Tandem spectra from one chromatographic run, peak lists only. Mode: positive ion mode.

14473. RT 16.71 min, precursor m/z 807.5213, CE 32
Mz 95.0855 Int 38 | Mz 134.9291 Int 28 | Mz 164.9418 Int 43 | Mz 164.9849 Int 73 | Mz 181.9533 Int 90 | Mz 182.9507 Int 999 | Mz 184.0728 Int 37 | Mz 339.1986 Int 46 | Mz 341.3045 Int 221 | Mz 357.2102 Int 91 | Mz 387.2877 Int 68 | Mz 413.2325 Int 59 | Mz 448.2176 Int 38 | Mz 449.2124 Int 315

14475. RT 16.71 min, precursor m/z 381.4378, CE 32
Mz 216.0669 Int 999 | Mz 223.7404 Int 911 | Mz 262.8365 Int 903

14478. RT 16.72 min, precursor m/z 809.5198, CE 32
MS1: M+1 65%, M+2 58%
Mz 86.0962 Int 41 | Mz 146.9773 Int 36 | Mz 164.9842 Int 47 | Mz 166.9854 Int 62 | Mz 182.9504 Int 280 | Mz 183.9521 Int 93 | Mz 184.9500 Int 999 | Mz 341.3038 Int 225 | Mz 357.2084 Int 46 | Mz 411.2086 Int 34 | Mz 415.2392 Int 79 | Mz 433.2418 Int 38 | Mz 451.2125 Int 205 | Mz 626.5821 Int 80

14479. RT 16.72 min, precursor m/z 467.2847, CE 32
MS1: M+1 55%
Mz 64.9774 Int 77 | Mz 130.9818 Int 110 | Mz 157.0003 Int 235 | Mz 168.9981 Int 146 | Mz 187.0067 Int 73 | Mz 200.9734 Int 149 | Mz 295.3191 Int 84 | Mz 341.3070 Int 222 | Mz 383.2280 Int 83 | Mz 397.2400 Int 189 | Mz 423.2587 Int 999 | Mz 423.3810 Int 76 | Mz 435.2504 Int 361 | Mz 437.2596 Int 123

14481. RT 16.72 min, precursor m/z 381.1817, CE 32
Mz 381.2977 Int 999

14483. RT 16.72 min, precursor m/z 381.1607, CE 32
Mz 381.0691 Int 7 | Mz 381.1140 Int 5 | Mz 381.2976 Int 999

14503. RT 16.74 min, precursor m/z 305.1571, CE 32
Mz 51.9404 Int 46 | Mz 67.9352 Int 76 | Mz 201.8656 Int 77 | Mz 202.8735 Int 207 | Mz 203.8801 Int 64 | Mz 216.8903 Int 34 | Mz 218.8685 Int 245 | Mz 219.8746 Int 95 | Mz 220.8841 Int 316 | Mz 230.8678 Int 29 | Mz 234.9008 Int 45 | Mz 242.9041 Int 40 | Mz 290.9633 Int 89 | Mz 305.1584 Int 999

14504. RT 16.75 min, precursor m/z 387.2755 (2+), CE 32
Mz 57.0704 Int 465 | Mz 71.0855 Int 541 | Mz 73.0463 Int 425 | Mz 80.9479 Int 990 | Mz 81.0701 Int 352 | Mz 82.9447 Int 541 | Mz 95.0862 Int 375 | Mz 109.1011 Int 445 | Mz 168.7686 Int 357 | Mz 241.0216 Int 408 | Mz 285.0074 Int 395 | Mz 355.0695 Int 999 | Mz 385.1815 Int 696 | Mz 434.2390 Int 479

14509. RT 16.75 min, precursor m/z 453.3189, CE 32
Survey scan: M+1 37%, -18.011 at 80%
Mz 55.0366 Int 127 | Mz 80.9481 Int 339 | Mz 185.9491 Int 328 | Mz 186.9483 Int 999 | Mz 302.7943 Int 244

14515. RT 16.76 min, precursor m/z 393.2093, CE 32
Mz 80.9476 Int 41 | Mz 149.0599 Int 27 | Mz 266.9808 Int 19 | Mz 302.7842 Int 18 | Mz 393.2055 Int 999

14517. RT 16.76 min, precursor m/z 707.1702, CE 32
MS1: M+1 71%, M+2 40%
Mz 57.9420 Int 25 | Mz 80.9484 Int 33 | Mz 82.9445 Int 27 | Mz 184.0742 Int 74 | Mz 488.2830 Int 27 | Mz 563.0359 Int 26 | Mz 707.1687 Int 999

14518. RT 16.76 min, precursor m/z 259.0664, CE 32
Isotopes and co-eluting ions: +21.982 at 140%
Mz 80.9480 Int 75 | Mz 82.9454 Int 82 | Mz 167.0184 Int 100 | Mz 170.1181 Int 51 | Mz 183.0150 Int 44 | Mz 185.0301 Int 300 | Mz 197.0305 Int 173 | Mz 201.0258 Int 52 | Mz 215.0404 Int 999 | Mz 218.8707 Int 102 | Mz 219.8747 Int 120 | Mz 227.0483 Int 83 | Mz 231.0383 Int 61 | Mz 245.0504 Int 981

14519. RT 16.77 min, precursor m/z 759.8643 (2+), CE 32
Mz 149.0455 Int 162 | Mz 167.0561 Int 135 | Mz 184.0737 Int 572 | Mz 239.0962 Int 136 | Mz 281.0499 Int 120 | Mz 299.0620 Int 520 | Mz 300.0620 Int 277 | Mz 359.0309 Int 171 | Mz 439.9172 Int 342 | Mz 504.1114 Int 129 | Mz 596.8953 Int 206 | Mz 598.8912 Int 999 | Mz 599.8926 Int 293 | Mz 757.8689 Int 259

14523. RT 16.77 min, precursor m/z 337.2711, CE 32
Mz 67.9351 Int 143 | Mz 80.9478 Int 173 | Mz 202.8740 Int 647 | Mz 203.8795 Int 183 | Mz 208.8839 Int 144 | Mz 218.8674 Int 999 | Mz 219.8739 Int 200 | Mz 220.8838 Int 590 | Mz 230.8682 Int 169 | Mz 234.8997 Int 156 | Mz 258.8641 Int 208 | Mz 290.9645 Int 541 | Mz 308.8982 Int 225 | Mz 308.9775 Int 517

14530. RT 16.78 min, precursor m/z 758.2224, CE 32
Mz 73.0468 Int 409 | Mz 91.0571 Int 160 | Mz 149.0452 Int 298 | Mz 167.0549 Int 248 | Mz 184.0731 Int 162 | Mz 225.0421 Int 181 | Mz 239.0945 Int 259 | Mz 281.0544 Int 205 | Mz 299.0611 Int 999 | Mz 344.9784 Int 145 | Mz 355.0705 Int 187 | Mz 359.0307 Int 382 | Mz 503.1107 Int 138 | Mz 598.8867 Int 138

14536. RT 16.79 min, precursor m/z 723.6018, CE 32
Mz 67.9113 Int 958 | Mz 74.6947 Int 993 | Mz 126.8007 Int 931 | Mz 147.5900 Int 999

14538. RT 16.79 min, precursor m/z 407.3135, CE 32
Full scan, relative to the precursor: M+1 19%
Mz 80.9477 Int 35 | Mz 203.0218 Int 15 | Mz 331.8847 Int 16 | Mz 407.3149 Int 999

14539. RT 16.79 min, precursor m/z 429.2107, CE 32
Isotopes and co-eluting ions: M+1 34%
Mz 80.9481 Int 545 | Mz 97.0004 Int 159 | Mz 165.0921 Int 488 | Mz 206.8141 Int 177 | Mz 302.7709 Int 194 | Mz 317.0849 Int 999 | Mz 359.0305 Int 421

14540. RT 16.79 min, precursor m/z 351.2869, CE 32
Mz 80.9479 Int 198 | Mz 201.8659 Int 109 | Mz 202.8731 Int 684 | Mz 203.8787 Int 172 | Mz 218.8683 Int 719 | Mz 219.8734 Int 156 | Mz 220.8838 Int 793 | Mz 258.8653 Int 130 | Mz 274.9789 Int 160 | Mz 304.9434 Int 766 | Mz 305.9448 Int 118 | Mz 322.9569 Int 999 | Mz 323.9596 Int 163 | Mz 351.2853 Int 966

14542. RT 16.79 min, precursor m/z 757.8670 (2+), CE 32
Mz 149.0444 Int 243 | Mz 239.0950 Int 240 | Mz 299.0620 Int 999 | Mz 355.0707 Int 223 | Mz 359.0302 Int 405 | Mz 415.0347 Int 212 | Mz 429.0905 Int 246 | Mz 439.9137 Int 245 | Mz 503.1019 Int 262 | Mz 594.9000 Int 221 | Mz 598.8936 Int 734 | Mz 612.9057 Int 304 | Mz 757.8643 Int 615 | Mz 916.8394 Int 268

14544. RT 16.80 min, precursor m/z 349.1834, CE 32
Mz 80.9477 Int 18 | Mz 139.0157 Int 27 | Mz 154.9224 Int 8 | Mz 196.9775 Int 9 | Mz 200.8793 Int 19 | Mz 215.0224 Int 10 | Mz 216.8719 Int 31 | Mz 218.8891 Int 13 | Mz 272.9836 Int 91 | Mz 302.9486 Int 17 | Mz 320.9544 Int 28 | Mz 349.1830 Int 999

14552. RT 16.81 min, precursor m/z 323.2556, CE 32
Mz 72.9371 Int 288 | Mz 84.9378 Int 245 | Mz 102.9480 Int 120 | Mz 190.8727 Int 439 | Mz 191.8784 Int 138 | Mz 206.8674 Int 224 | Mz 208.8834 Int 999 | Mz 209.8843 Int 153 | Mz 218.8660 Int 170 | Mz 220.8832 Int 159 | Mz 224.8789 Int 196 | Mz 290.9209 Int 182 | Mz 308.9354 Int 787 | Mz 323.2577 Int 137

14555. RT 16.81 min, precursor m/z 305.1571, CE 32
Mz 51.9401 Int 34 | Mz 67.9350 Int 67 | Mz 201.8662 Int 82 | Mz 202.8734 Int 177 | Mz 203.8794 Int 69 | Mz 216.8893 Int 40 | Mz 218.8685 Int 243 | Mz 219.8758 Int 102 | Mz 220.8841 Int 343 | Mz 221.8841 Int 27 | Mz 234.8999 Int 55 | Mz 242.9044 Int 41 | Mz 290.9626 Int 85 | Mz 305.1585 Int 999

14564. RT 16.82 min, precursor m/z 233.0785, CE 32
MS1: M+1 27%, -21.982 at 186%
Mz 80.9475 Int 526 | Mz 100.1106 Int 289 | Mz 104.9641 Int 636 | Mz 106.9594 Int 999 | Mz 124.9691 Int 779 | Mz 143.0022 Int 273 | Mz 143.0715 Int 271 | Mz 144.0747 Int 395 | Mz 144.1010 Int 374 | Mz 173.0472 Int 275 | Mz 185.9844 Int 329 | Mz 187.9996 Int 467 | Mz 201.0110 Int 407 | Mz 219.0258 Int 340

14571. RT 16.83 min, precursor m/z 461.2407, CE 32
Mz 79.9179 Int 154 | Mz 80.9483 Int 330 | Mz 82.9442 Int 130 | Mz 150.9903 Int 290 | Mz 166.9858 Int 454 | Mz 189.0064 Int 140 | Mz 194.9785 Int 999 | Mz 341.3069 Int 723 | Mz 415.2414 Int 244

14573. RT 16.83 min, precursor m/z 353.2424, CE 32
Mz 80.9481 Int 999 | Mz 82.9447 Int 243 | Mz 204.8749 Int 342 | Mz 220.8681 Int 287 | Mz 222.8844 Int 248 | Mz 266.9864 Int 385 | Mz 274.9810 Int 345 | Mz 306.9463 Int 437 | Mz 324.9518 Int 574

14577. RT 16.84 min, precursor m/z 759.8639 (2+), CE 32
Mz 184.0736 Int 628 | Mz 299.0626 Int 291 | Mz 300.0606 Int 149 | Mz 359.0294 Int 99 | Mz 405.8733 Int 93 | Mz 435.9242 Int 98 | Mz 439.9157 Int 336 | Mz 453.9258 Int 102 | Mz 596.8915 Int 165 | Mz 597.8937 Int 92 | Mz 598.8909 Int 999 | Mz 599.8940 Int 318 | Mz 612.8932 Int 98 | Mz 757.8640 Int 209

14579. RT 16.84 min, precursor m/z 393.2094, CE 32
Mz 80.9482 Int 39 | Mz 82.9454 Int 18 | Mz 149.0234 Int 24 | Mz 393.2088 Int 999

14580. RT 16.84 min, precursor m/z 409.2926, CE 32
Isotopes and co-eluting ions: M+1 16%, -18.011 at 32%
Mz 80.9480 Int 999 | Mz 82.1036 Int 263 | Mz 82.9457 Int 283 | Mz 307.2747 Int 279

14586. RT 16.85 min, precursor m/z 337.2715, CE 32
Mz 67.9352 Int 165 | Mz 80.9481 Int 189 | Mz 201.8666 Int 169 | Mz 202.8726 Int 582 | Mz 218.8681 Int 956 | Mz 219.8734 Int 292 | Mz 220.8843 Int 617 | Mz 230.8692 Int 160 | Mz 258.8639 Int 232 | Mz 290.9651 Int 506 | Mz 308.9030 Int 189 | Mz 308.9811 Int 463 | Mz 322.9156 Int 155 | Mz 337.2745 Int 999

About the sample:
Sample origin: Homo sapiens
MS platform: Thermo Q Exactive HF-X Orbitrap
Material: seminal plasma
Clinical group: low semen quality
Birth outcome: Live birth
Sample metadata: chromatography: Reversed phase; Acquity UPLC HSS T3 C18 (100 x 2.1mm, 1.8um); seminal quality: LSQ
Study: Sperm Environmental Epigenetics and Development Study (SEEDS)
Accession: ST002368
